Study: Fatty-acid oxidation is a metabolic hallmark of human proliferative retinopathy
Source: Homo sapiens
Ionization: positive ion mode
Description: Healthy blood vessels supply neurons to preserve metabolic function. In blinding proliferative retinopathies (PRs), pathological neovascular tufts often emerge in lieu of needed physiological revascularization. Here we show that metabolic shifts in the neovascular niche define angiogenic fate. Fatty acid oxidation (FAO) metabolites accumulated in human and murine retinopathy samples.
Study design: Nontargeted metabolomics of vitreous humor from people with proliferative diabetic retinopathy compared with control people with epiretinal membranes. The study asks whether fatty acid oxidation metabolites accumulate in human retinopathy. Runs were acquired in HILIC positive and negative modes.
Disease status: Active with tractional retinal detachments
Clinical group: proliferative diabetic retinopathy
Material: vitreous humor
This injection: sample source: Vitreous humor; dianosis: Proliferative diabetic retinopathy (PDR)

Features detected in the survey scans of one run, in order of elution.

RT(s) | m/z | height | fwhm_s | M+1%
73 | 364.342 | 3.1e5 | 5 | 20
73 | 347.315 | 2.8e5 | 5 | 23
73 | 319.284 | 2.0e5 | 4 | 20
73 | 333.300 | 2.0e5 | 5 | 20
73 | 336.311 | 1.5e5 | 5 | 20
73 | 350.326 | 1.5e5 | 5 | 30
73 | 181.073 | 1.6e6 | 6 | 9
73 | 109.052 | 5.2e5 | 9 | 7
73 | 96.044 | 2.4e5 | 7 | -
73 | 288.090 | 1.5e5 | 5 | -
73 | 190.017 | 1.5e5 | 8 | -
74 | 140.071 | 2.2e5 | 6 | -
74 | 138.055 | 2.0e5 | 10 | -
74 | 82.052 | 6.5e5 | 3 | -
74 | 123.079 | 5.9e5 | 3 | -
74 | 85.076 | 4.9e5 | 3 | -
74 | 275.991 | 4.8e5 | 15 | 10
74 | 139.063 | 3.1e5 | 6 | -
75 | 214.053 | 6.2e5 | 6 | 8
77 | 422.384 | 2.3e5 | 5 | 30
77 | 502.341 | 1.4e5 | 5 | 25
78 | 408.368 | 2.0e5 | 6 | 24
78 | 265.003 | 1.9e5 | 3 | -
79 | 85.076 | 2.5e5 | 2 | -
79 | 123.079 | 2.2e5 | 2 | -
81 | 124.087 | 1.8e6 | 6 | -
82 | 123.092 | 7.1e5 | 202 | -
82 | 85.076 | 2.8e5 | 3 | -
82 | 338.342 | 1.9e5 | 39 | -
83 | 217.107 | 1.1e6 | 4 | -
83 | 126.055 | 2.5e5 | 8 | -
84 | 363.072 | 1.7e6 | 5 | 12
84 | 143.107 | 1.4e6 | 4 | 8
84 | 127.112 | 7.5e5 | 4 | 6
84 | 342.122 | 7.0e5 | 4 | 11
84 | 341.090 | 4.2e5 | 4 | 13
84 | 340.106 | 3.6e5 | 4 | 11
84 | 125.096 | 3.3e5 | 5 | -
84 | 385.054 | 3.1e5 | 6 | 12
84 | 325.095 | 2.6e5 | 4 | 11
84 | 347.077 | 2.1e5 | 5 | 13
85 | 452.394 | 2.0e5 | 8 | 31
85 | 466.410 | 2.0e5 | 6 | 31
85 | 438.379 | 1.5e5 | 9 | 22
86 | 177.039 | 1.9e5 | 8 | -
86 | 274.023 | 3.7e5 | 7 | 7
87 | 124.087 | 1.5e6 | 2 | -
87 | 345.181 | 2.6e5 | 4 | 18
87 | 85.076 | 4.8e5 | 2 | -
87 | 110.071 | 1.5e5 | 2 | -
88 | 217.107 | 1.1e6 | 5 | -
88 | 416.316 | 2.8e5 | 3 | 29
90 | 344.137 | 1.8e6 | 3 | 11
90 | 309.100 | 1.5e6 | 4 | 11
90 | 349.093 | 1.2e6 | 4 | 11
90 | 111.117 | 7.6e5 | 4 | 9
90 | 327.111 | 4.8e5 | 3 | 12
90 | 371.075 | 3.3e5 | 4 | 13
90 | 331.082 | 2.1e5 | 4 | 13
90 | 326.127 | 1.8e5 | 4 | -
91 | 422.033 | 1.5e5 | 4 | -
93 | 158.027 | 2.2e6 | 3 | -
94 | 82.053 | 4.6e5 | 3 | -
94 | 123.079 | 4.4e5 | 3 | -
94 | 85.076 | 3.5e5 | 3 | -
94 | 81.045 | 1.5e5 | 3 | -
94 | 796.739 | 1.4e5 | 6 | 43
95 | 646.525 | 2.0e5 | 5 | 42
96 | 367.336 | 2.2e5 | 6 | 32
96 | 690.618 | 1.9e5 | 4 | 45
96 | 656.582 | 1.8e5 | 5 | 42
96 | 219.174 | 2.0e6 | 2 | -
97 | 758.222 | 2.4e5 | 5 | 72
97 | 624.236 | 1.8e5 | 4 | 51
97 | 610.184 | 1.8e6 | 4 | 49
97 | 684.203 | 6.6e5 | 4 | 60
97 | 776.232 | 5.6e5 | 4 | 64
97 | 244.079 | 4.8e5 | 4 | -
97 | 515.413 | 4.7e5 | 4 | 25
97 | 544.457 | 4.6e5 | 4 | 27
97 | 564.429 | 3.3e5 | 5 | 37
97 | 510.437 | 3.2e5 | 3 | 25
97 | 532.439 | 2.5e5 | 4 | 33
97 | 572.488 | 1.5e5 | 4 | 43
98 | 204.087 | 1.2e6 | 6 | 9
98 | 186.076 | 8.1e5 | 4 | 7
98 | 516.426 | 5.9e5 | 5 | 33
98 | 496.421 | 3.0e5 | 3 | 28
98 | 73.715 | 2.9e5 | 4 | -
98 | 144.065 | 2.5e5 | 4 | -
98 | 138.055 | 2.4e5 | 6 | -
98 | 708.511 | 2.4e5 | 5 | 54
98 | 222.097 | 1.6e5 | 4 | -
98 | 702.213 | 9.1e5 | 4 | 62
98 | 680.480 | 2.4e5 | 4 | 45
98 | 666.368 | 2.2e5 | 4 | 31
98 | 429.089 | 1.5e5 | 7 | -
99 | 628.195 | 1.2e6 | 4 | 45
99 | 638.336 | 6.7e5 | 5 | 38
99 | 488.394 | 3.6e5 | 6 | 29
99 | 482.405 | 2.4e5 | 4 | 26
99 | 126.055 | 2.1e5 | 5 | -
99 | 447.347 | 4.1e5 | 5 | 32
99 | 519.139 | 2.5e5 | 6 | 34
99 | 468.389 | 1.5e5 | 3 | -
100 | 372.100 | 7.0e5 | 5 | -
100 | 70.810 | 6.0e5 | 3 | -
100 | 433.331 | 3.2e5 | 5 | 32
100 | 659.287 | 2.1e5 | 5 | 37
100 | 419.315 | 1.2e6 | 4 | 25
100 | 445.120 | 1.1e6 | 6 | -
100 | 682.363 | 6.8e5 | 4 | 41
100 | 554.176 | 6.2e5 | 4 | 37
100 | 355.070 | 5.6e5 | 6 | -
100 | 371.315 | 4.1e5 | 4 | 27
100 | 72.702 | 2.9e5 | 4 | -
100 | 70.922 | 1.9e5 | 3 | -
100 | 409.183 | 1.8e5 | 5 | -
100 | 224.063 | 1.7e5 | 6 | -
100 | 430.381 | 1.6e5 | 6 | -
100 | 436.342 | 1.5e5 | 4 | -
100 | 299.062 | 1.4e5 | 7 | -
101 | 223.064 | 1.1e6 | 6 | 5
101 | 71.086 | 3.2e5 | 5 | -
101 | 548.301 | 3.0e5 | 4 | 37
101 | 463.130 | 2.7e5 | 3 | -
101 | 447.117 | 1.9e5 | 6 | 32
101 | 113.132 | 1.8e5 | 4 | -
101 | 413.266 | 1.7e5 | 4 | -
101 | 377.269 | 1.6e5 | 5 | -
101 | 431.179 | 1.6e5 | 4 | -
101 | 576.332 | 1.4e5 | 3 | -
101 | 363.253 | 2.1e6 | 4 | 24
101 | 297.082 | 5.6e5 | 5 | -
101 | 247.133 | 2.6e5 | 5 | -
101 | 70.810 | 2.5e5 | 5 | -
101 | 99.117 | 1.7e5 | 5 | -
102 | 377.229 | 6.9e5 | 5 | 15
102 | 403.233 | 4.5e5 | 5 | 18
102 | 149.045 | 3.7e5 | 4 | -
102 | 190.071 | 2.8e5 | 5 | -
102 | 446.119 | 2.7e5 | 7 | -
102 | 85.076 | 2.2e5 | 3 | -
102 | 429.373 | 2.2e5 | 6 | -
102 | 329.159 | 2.0e5 | 5 | -
102 | 409.201 | 1.9e5 | 4 | -
102 | 473.318 | 1.9e5 | 4 | -
102 | 355.227 | 1.9e6 | 4 | 21
102 | 420.332 | 1.2e6 | 4 | 23
102 | 403.305 | 2.2e5 | 4 | -
102 | 395.388 | 1.8e5 | 5 | -
103 | 172.115 | 2.1e6 | 6 | 7
103 | 313.274 | 4.3e5 | 5 | 21
103 | 788.287 | 4.1e5 | 4 | 40
103 | 127.112 | 3.3e5 | 16 | -
103 | 462.210 | 3.2e5 | 4 | 36
103 | 353.341 | 3.1e5 | 5 | -
103 | 585.271 | 1.4e6 | 4 | 35
103 | 584.263 | 1.1e6 | 4 | -
103 | 299.139 | 9.2e5 | 4 | 20
104 | 506.238 | 2.3e6 | 4 | 27
104 | 395.206 | 1.8e6 | 6 | 19
104 | 556.275 | 1.1e6 | 4 | 26
104 | 251.047 | 1.1e6 | 4 | 16
104 | 190.050 | 9.7e5 | 4 | 13
104 | 467.227 | 8.1e5 | 4 | 30
104 | 313.143 | 6.0e5 | 4 | 17
104 | 668.255 | 5.9e5 | 4 | 31
104 | 285.242 | 3.6e5 | 6 | -
104 | 293.175 | 2.4e5 | 9 | -
104 | 512.285 | 2.4e5 | 4 | -
104 | 381.336 | 2.1e5 | 6 | -
104 | 361.222 | 2.1e5 | 5 | -
104 | 121.028 | 2.0e5 | 5 | -
104 | 337.143 | 1.7e5 | 4 | -
104 | 323.294 | 1.7e5 | 6 | -
104 | 439.378 | 1.5e5 | 5 | -
104 | 253.252 | 1.4e5 | 6 | -
104 | 369.125 | 1.4e5 | 3 | -
104 | 604.405 | 1.4e5 | 3 | -
104 | 171.138 | 1.1e6 | 6 | 12
104 | 299.258 | 1.1e6 | 4 | 20
104 | 489.212 | 9.0e5 | 4 | 26
104 | 223.096 | 8.2e5 | 5 | 16
104 | 281.247 | 7.6e5 | 6 | 26
104 | 287.222 | 6.0e5 | 4 | 19
104 | 311.294 | 4.9e5 | 5 | 23
104 | 304.248 | 4.8e5 | 4 | -
104 | 343.154 | 4.5e5 | 4 | 29
104 | 283.263 | 3.8e5 | 5 | -
104 | 339.232 | 3.6e5 | 4 | -
104 | 91.054 | 3.0e5 | 5 | -
104 | 475.297 | 2.8e5 | 3 | -
104 | 546.233 | 2.4e5 | 4 | -
104 | 259.190 | 2.3e5 | 4 | -
104 | 297.279 | 2.3e5 | 5 | -
104 | 397.331 | 2.1e5 | 5 | -
104 | 321.240 | 1.9e5 | 4 | -
104 | 511.194 | 1.7e5 | 3 | -
104 | 596.233 | 1.7e5 | 4 | -
